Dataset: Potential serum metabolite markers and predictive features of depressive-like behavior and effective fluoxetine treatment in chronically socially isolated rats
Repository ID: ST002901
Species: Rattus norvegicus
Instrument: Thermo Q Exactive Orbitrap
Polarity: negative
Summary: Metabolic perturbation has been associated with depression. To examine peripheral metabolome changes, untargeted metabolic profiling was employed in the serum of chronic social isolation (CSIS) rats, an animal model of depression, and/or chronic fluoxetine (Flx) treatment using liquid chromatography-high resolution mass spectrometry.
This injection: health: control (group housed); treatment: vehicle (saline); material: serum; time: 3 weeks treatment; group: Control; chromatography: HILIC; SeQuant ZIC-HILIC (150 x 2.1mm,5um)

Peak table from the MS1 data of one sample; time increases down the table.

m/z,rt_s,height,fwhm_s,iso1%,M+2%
496.9928,596,1.0e5,16,-,-
542.4933,596,9.5e4,16,-,-
333.4770,596,8.2e4,16,-,-
426.9871,596,8.0e4,13,-,-
541.4948,596,6.7e4,16,-,-
246.9825,599,5.7e5,23,-,-
354.9858,599,5.3e5,23,-,-
74.9404,599,5.0e5,23,-,-
106.9240,599,4.9e5,23,-,-
108.9211,599,4.9e5,23,-,-
178.0649,599,4.8e5,13,-,-
199.9710,599,4.1e5,23,-,-
515.9921,599,3.6e5,32,41,94
127.9447,599,3.0e5,23,-,-
91.9674,599,2.9e5,23,-,-
489.4910,599,2.7e5,20,-,-
595.4972,599,2.2e5,16,-,-
252.9737,599,2.1e5,20,-,-
625.9930,599,1.6e5,16,-,-
783.0059,599,1.6e5,13,-,-
146.9682,599,1.5e5,20,-,-
836.0099,599,1.5e5,16,-,-
98.9500,599,1.3e5,22,-,-
262.5154,599,1.2e5,19,-,-
516.6570,599,9.7e4,16,-,-
129.0683,599,9.3e4,13,-,-
198.8089,602,5.4e5,10,-,-
188.0259,602,5.1e5,10,-,-
197.0228,602,4.6e5,32,-,-
157.8638,602,4.5e5,10,-,-
460.9921,602,4.4e5,32,-,-
102.0571,602,4.1e5,13,-,-
407.9889,602,3.8e5,23,-,-
305.9765,602,3.5e5,23,-,-
172.8308,602,3.5e5,10,-,-
213.0175,602,3.0e5,16,-,-
466.9830,602,2.6e5,32,-,-
125.0024,602,2.6e5,22,-,-
84.9517,602,2.4e5,29,-,-
125.8743,602,2.4e5,10,-,-
525.0340,602,2.3e5,22,-,-
207.8377,602,2.2e5,10,-,-
110.9182,602,1.8e5,20,-,-
199.0202,602,1.7e5,32,-,-
126.9995,602,1.2e5,22,-,-
117.0207,606,5.0e5,32,-,-
100.9347,606,3.9e5,16,-,-
144.9246,606,2.0e5,25,-,-
178.0518,606,1.6e5,32,-,-
137.0255,606,1.4e5,35,-,-
116.0367,606,7.5e4,62,-,-
132.0315,606,5.5e4,25,-,-
293.1142,609,3.9e5,13,-,-
339.8979,609,2.7e5,16,-,-
217.0162,609,2.4e5,16,-,-
126.8823,609,2.2e5,16,-,-
341.8945,609,1.9e5,16,-,-
122.0261,609,1.8e5,16,-,-
367.1050,609,1.8e5,9,-,-
303.9206,609,1.7e5,13,-,-
170.8717,609,1.7e5,16,-,-
158.0833,609,1.5e5,29,-,-
128.8794,609,1.0e5,19,-,-
145.0518,609,9.8e4,35,-,-
163.0411,609,9.0e4,19,-,-
89.0340,609,7.5e4,32,-,-
120.9025,609,7.3e4,45,-,-
99.0461,609,6.4e4,22,-,-
103.0412,612,5.7e5,19,-,-
177.0413,612,5.5e5,13,-,-
125.0257,612,4.1e5,16,-,-
223.0463,612,4.0e5,52,-,-
115.0414,612,3.0e5,22,-,-
73.0296,612,2.4e5,16,-,-
99.0097,612,1.9e5,49,-,-
72.9932,612,1.8e5,19,-,-
117.0571,612,1.8e5,960,-,-
129.0206,612,1.6e5,68,-,-
89.0472,612,1.5e5,19,-,-
198.0236,612,1.1e5,29,-,-
150.0500,612,1.1e5,9,-,-
144.0676,612,8.1e4,42,-,-
159.0310,612,8.0e4,29,-,-
82.0303,612,7.9e4,9,-,-
315.0933,615,3.7e5,13,-,-
342.0830,615,3.5e5,13,-,-
239.0773,615,2.5e5,22,-,-
102.9579,615,2.2e5,23,-,-
89.0290,615,2.1e5,13,-,-
115.0050,615,2.0e5,19,-,-
144.0314,615,1.9e5,19,-,-
118.9054,615,1.7e5,29,-,-
187.9426,615,1.4e5,13,-,-
163.0260,615,9.7e4,19,-,-
104.9551,615,7.3e4,16,-,-
96.0100,615,6.8e4,20,-,-
149.9956,618,5.7e5,29,7,-
212.0241,618,3.8e5,13,-,-
155.8753,618,3.2e5,16,-,-
116.9085,618,1.3e5,29,-,-
209.0671,618,6.8e4,20,-,-
568.3619,618,5.1e4,13,-,-
541.3337,618,4.1e4,13,-,-
84.9911,618,2.7e4,13,-,-
112.9891,618,2.4e4,13,-,-
108.9033,621,2.8e5,16,-,-
86.0002,621,2.1e5,16,-,-
157.8730,621,1.8e5,16,-,-
110.9004,621,1.7e5,26,-,-
89.0030,621,1.2e5,16,-,-
178.8813,621,8.5e4,13,-,-
66.0097,621,8.5e4,16,-,-
146.0834,621,6.8e4,13,-,-
93.0102,621,4.4e4,16,-,-
588.3311,621,4.1e4,13,-,-
564.3310,621,3.8e4,16,-,-
140.0364,621,2.5e4,16,-,-
113.9902,621,2.4e4,13,-,-
174.9084,625,2.0e5,16,-,-
73.9707,625,1.2e5,72,-,-
130.0522,625,1.1e5,20,-,-
89.0335,625,6.0e4,33,-,-
89.0154,625,5.5e4,20,-,-
162.9579,625,4.5e4,27,-,-
92.9755,625,3.5e4,53,-,-
159.0671,625,3.3e4,33,-,-
151.0411,625,2.1e4,13,-,-
243.9680,628,1.6e5,10,-,-
89.0472,628,1.0e5,30,-,-
309.0229,628,8.6e4,30,-,-
278.1244,628,6.1e4,17,-,-
192.9294,628,2.6e4,13,-,-
96.9611,628,2.3e4,17,-,-
126.0322,628,2.0e4,16,-,-
132.0677,631,2.3e5,17,-,-
392.9842,631,3.6e4,23,-,-
192.9893,631,3.0e4,20,-,-
94.9728,631,2.0e4,40,-,-
128.9552,635,5.0e5,13,-,-
120.9290,635,3.3e5,23,-,-
218.9916,635,1.3e5,27,-,-
280.9083,635,1.1e5,23,-,-
128.9504,635,9.5e4,13,-,-
470.8756,635,6.2e4,17,-,-
89.0159,635,5.8e4,17,-,-
386.9139,635,5.4e4,20,-,-
458.7716,635,5.1e4,17,-,-
141.0205,635,4.2e4,56,-,-
204.8898,635,4.0e4,20,-,-
302.9522,635,3.1e4,17,-,-
209.0559,635,2.4e4,30,-,-
636.7246,638,5.6e5,13,-,-
552.7625,638,5.3e5,13,-,-
468.8010,638,5.0e5,13,-,-
758.6708,638,4.9e5,13,-,-
384.8393,638,4.9e5,13,-,-
720.6862,638,4.5e5,13,-,-
884.6127,638,3.8e5,13,-,-
370.8148,638,3.1e5,17,-,-
340.9083,638,3.0e5,17,-,-
286.8534,638,3.0e5,17,-,-
675.7081,638,2.7e5,13,-,-
886.6113,638,2.6e5,13,-,-
454.7762,638,2.5e5,20,-,-
300.8780,638,2.3e5,13,-,-
424.8699,638,2.1e5,13,-,-
538.7375,638,2.1e5,17,-,-
622.6994,638,1.8e5,13,-,-
508.8309,638,1.8e5,13,-,-
372.8122,638,1.8e5,17,-,-
288.8508,638,1.7e5,17,-,-
540.7349,638,1.7e5,17,-,-
456.7741,638,1.5e5,20,-,-
624.6972,638,1.4e5,13,-,-
592.7929,638,1.3e5,17,-,-
676.7544,638,1.1e5,13,-,-
394.8591,638,1.0e5,13,-,-
706.6615,638,1.0e5,13,-,-
562.7824,638,1.0e5,13,-,-
708.6595,638,1.0e5,13,-,-
448.8312,638,9.5e4,20,-,-
478.8209,638,9.3e4,13,-,-
202.8928,638,9.3e4,20,-,-
142.9764,638,8.4e4,17,-,-
792.6201,638,8.1e4,13,-,-
790.6230,638,7.8e4,13,-,-
532.7925,638,7.4e4,20,-,-
616.7549,638,7.2e4,17,-,-
510.8293,638,6.8e4,13,-,-
594.7916,638,6.3e4,13,-,-
132.9631,638,6.3e4,17,-,-
426.8681,638,6.1e4,13,-,-
760.7167,638,5.7e4,13,-,-
700.7166,638,5.5e4,20,-,-
74.2221,638,4.8e4,13,-,-
145.9508,638,4.8e4,20,-,-
534.7904,638,4.4e4,13,-,-
374.8105,638,4.4e4,13,-,-
542.7325,638,4.3e4,13,-,-
618.7531,638,4.1e4,13,-,-
310.8979,638,3.9e4,13,-,-
678.7533,638,3.8e4,10,-,-
60.9751,638,2.8e4,13,-,-
187.0020,638,2.8e4,13,-,-
110.0261,638,2.6e4,46,-,-
89.0074,638,2.3e4,37,-,-
128.9556,641,5.8e5,17,-,-
128.9649,641,4.0e5,20,-,-
256.9473,641,1.5e5,17,-,-
364.8695,641,1.3e5,20,-,-
81.0462,641,1.1e5,20,-,-
125.0369,641,1.0e5,13,-,-
89.0023,641,9.4e4,20,-,-
128.9779,641,9.2e4,13,-,-
170.9711,641,5.6e4,20,-,-
89.0346,641,5.1e4,46,-,-
104.0445,641,3.5e4,46,-,-
450.8290,641,3.4e4,17,-,-
282.9066,641,2.3e4,20,-,-
196.9475,645,7.0e4,27,-,-
164.0727,645,3.4e4,33,-,-
71.0139,648,5.4e5,20,-,-
540.3305,648,4.3e4,23,-,-
89.0411,648,1.5e4,20,-,-
277.0862,651,3.8e5,10,-,-
99.9268,651,1.6e5,23,-,-
332.1462,651,1.3e5,10,-,-
173.9633,651,8.7e4,16,-,-
224.0781,651,6.4e4,33,-,-
244.9682,651,5.9e4,16,-,-
155.9530,651,4.7e4,16,-,-
251.0773,651,3.9e4,20,-,-
263.0173,651,3.9e4,10,-,-
241.9739,651,3.8e4,16,-,-
201.9582,651,3.3e4,16,-,-
117.9300,651,2.9e4,40,-,-
148.0450,651,2.9e4,49,-,-
174.9568,651,2.3e4,16,-,-
100.9269,651,1.9e4,16,-,-
144.0395,651,1.8e4,20,-,-
120.9024,651,1.8e4,20,-,-
98.0257,651,1.7e4,16,-,-
246.9779,651,1.7e4,16,-,-
245.9664,651,1.6e4,16,-,-
588.3311,651,1.6e4,20,-,-
157.0517,651,1.4e4,13,-,-
115.0526,655,2.4e5,13,-,-
159.0785,655,1.4e5,10,-,-
289.9735,655,1.0e5,16,-,-
755.3267,655,7.4e4,10,-,-
187.0732,655,6.3e4,13,-,-
758.9140,655,4.3e4,13,-,-
192.9295,655,3.3e4,20,-,-
181.0727,655,3.3e4,19,-,-
138.0319,655,3.2e4,13,-,-
755.8278,655,3.2e4,13,-,-
175.0257,655,2.5e4,20,-,-
568.3617,655,2.1e4,16,-,-
78.9191,655,1.4e4,16,-,-
128.0462,655,1.0e4,16,-,-
71.0139,658,5.3e5,26,-,-
129.0570,658,4.5e5,16,-,-
166.0301,658,3.0e5,13,-,-
132.0679,658,2.8e5,13,-,-
133.0155,658,2.5e5,13,-,-
149.0465,658,2.2e5,23,6,-
147.0310,658,1.8e5,16,-,-
196.0751,658,1.5e5,13,-,-
250.1297,658,1.0e5,13,-,-
89.0302,658,9.5e4,46,-,-
274.0908,658,7.9e4,13,-,-
290.0646,658,6.9e4,16,-,-
144.0314,658,3.5e4,16,-,-
185.0939,658,2.2e4,16,-,-
564.3306,658,1.8e4,16,45,-
161.0230,658,1.5e4,16,-,-
180.0673,658,1.5e4,16,-,-
233.1549,658,1.1e4,16,-,-
269.0877,661,5.8e5,23,-,-
126.9372,661,2.3e5,117,-,-
231.9319,661,1.6e5,19,-,-
190.9292,661,9.7e4,26,-,-
89.0351,661,8.7e4,13,-,-
290.0879,661,5.4e4,10,-,-
146.9397,661,5.0e4,23,-,-
293.0489,661,4.8e4,16,-,-
235.9264,661,4.6e4,33,-,-
135.0257,661,4.1e4,16,-,-
150.9989,661,3.1e4,23,-,-
130.9311,661,3.1e4,20,-,-
378.2415,661,3.0e4,20,-,-
187.9427,661,2.8e4,16,-,-
89.0077,661,1.9e4,13,-,-
112.0166,661,1.8e4,16,-,-
146.9245,661,1.7e4,16,-,-
123.0101,661,1.4e4,16,-,-
132.0760,661,1.2e4,16,-,-
163.0507,661,1.1e4,13,-,-
68.0142,661,1.0e4,16,-,-
114.9354,661,1.0e4,13,-,-
132.0394,661,9.6e3,16,-,-
86.0002,664,2.1e5,10,-,-
201.0387,664,2.1e5,10,-,-
61.9883,664,1.8e5,33,-,-
98.9500,664,1.6e5,10,-,-
89.0025,664,9.7e4,65,-,-
155.8753,664,7.1e4,10,-,-
66.0097,664,6.9e4,23,-,-
96.0100,664,5.9e4,19,-,-
100.9347,668,3.8e5,13,-,-
89.0222,668,3.7e5,39,-,-
144.9246,668,1.9e5,42,-,-
115.9220,668,1.5e5,59,-,-
203.0180,668,1.1e5,33,-,-
130.0521,671,5.3e5,13,-,-
104.9550,671,3.5e5,29,-,-
306.9190,671,3.3e5,49,-,-
374.9064,671,3.2e5,49,-,-
112.9554,671,3.2e5,52,-,-
700.9116,671,2.2e5,36,-,-
154.9974,671,1.7e5,32,-,-
308.9160,671,1.1e5,49,-,-
224.9997,674,5.7e5,52,-,-
455.1019,674,5.0e5,13,-,-
428.9614,674,5.0e5,49,-,-
663.8933,674,4.8e5,36,-,-
697.8871,674,4.5e5,36,-,-
384.9558,674,3.6e5,33,-,-
248.9721,674,3.1e5,29,-,-
217.1200,674,2.7e5,10,-,-
632.9239,674,2.6e5,49,-,-
833.8609,674,2.1e5,39,-,-
726.3771,674,2.1e5,33,-,-
79.2387,674,2.1e5,39,-,-
867.8567,674,2.0e5,29,-,-
510.8810,674,2.0e5,49,-,-
112.9788,674,2.0e5,26,-,-
555.4064,674,1.8e5,29,-,-
732.3839,674,1.6e5,13,-,-
646.8557,674,1.5e5,16,-,-
376.9036,674,9.0e4,45,-,-
444.8910,674,9.0e4,45,-,-
738.8882,677,5.5e5,36,-,-
835.9004,677,5.0e5,13,-,-
495.9648,677,5.0e5,10,-,-
496.9491,677,4.1e5,49,-,-
262.9761,677,4.0e5,42,-,-
746.8905,677,3.8e5,16,-,-
780.8834,677,3.5e5,29,-,-
127.0025,677,3.2e5,49,-,-
806.8764,677,3.1e5,39,-,-
712.8964,677,3.1e5,29,-,-
564.9367,677,2.9e5,49,-,-
112.9541,677,2.8e5,32,-,-
238.9319,677,2.6e5,49,-,-
442.8941,677,2.5e5,45,-,-
794.3645,677,1.9e5,33,-,-
766.3765,677,1.7e5,16,-,-
96.2363,677,1.7e5,42,-,-
113.2338,677,1.7e5,36,-,-
180.9630,677,1.3e5,42,-,-
72.9885,677,1.3e5,39,-,-
248.9400,677,1.3e5,23,-,-
130.2307,677,1.3e5,36,-,-
84.3212,677,1.1e5,20,-,-
714.8440,677,9.7e4,45,-,-
240.9289,677,6.4e4,45,-,-
84.9912,681,3.9e5,45,-,-
316.9283,681,3.8e5,39,-,-
113.0190,681,3.2e5,45,-,-
62.2412,681,2.0e5,39,-,-
65.4342,681,1.9e5,26,-,-
194.9893,681,1.5e5,36,-,-
874.8646,681,1.2e5,36,-,-
848.8703,681,1.1e5,36,-,-
65.5466,681,6.9e4,39,-,-
580.8664,681,6.4e4,45,-,-
112.9682,681,6.3e4,20,-,-
142.9974,681,5.4e4,29,-,-
112.0531,684,2.4e5,10,-,-
80.5433,684,1.7e5,26,-,-
170.9452,684,1.6e5,45,-,-
108.0079,684,8.5e4,32,-,-
733.9140,687,4.2e5,13,56,-
112.9946,687,1.9e5,42,-,-
692.3844,687,1.8e5,26,-,-
768.9002,687,1.5e5,45,-,-
724.8070,687,1.1e5,36,-,-
617.8774,687,1.1e5,33,-,-
112.9618,687,8.1e4,45,-,-
95.6533,687,7.1e4,29,-,-
452.9357,690,5.2e5,23,-,-
861.3491,690,5.0e5,29,-,-
589.3994,690,4.9e5,42,-,-
765.8744,690,4.7e5,33,-,-
894.8414,690,2.9e5,29,-,-
113.0015,690,2.2e5,42,-,-
644.9057,690,2.1e5,36,-,-
664.3950,690,2.0e5,29,-,-
578.8690,690,1.7e5,45,-,-
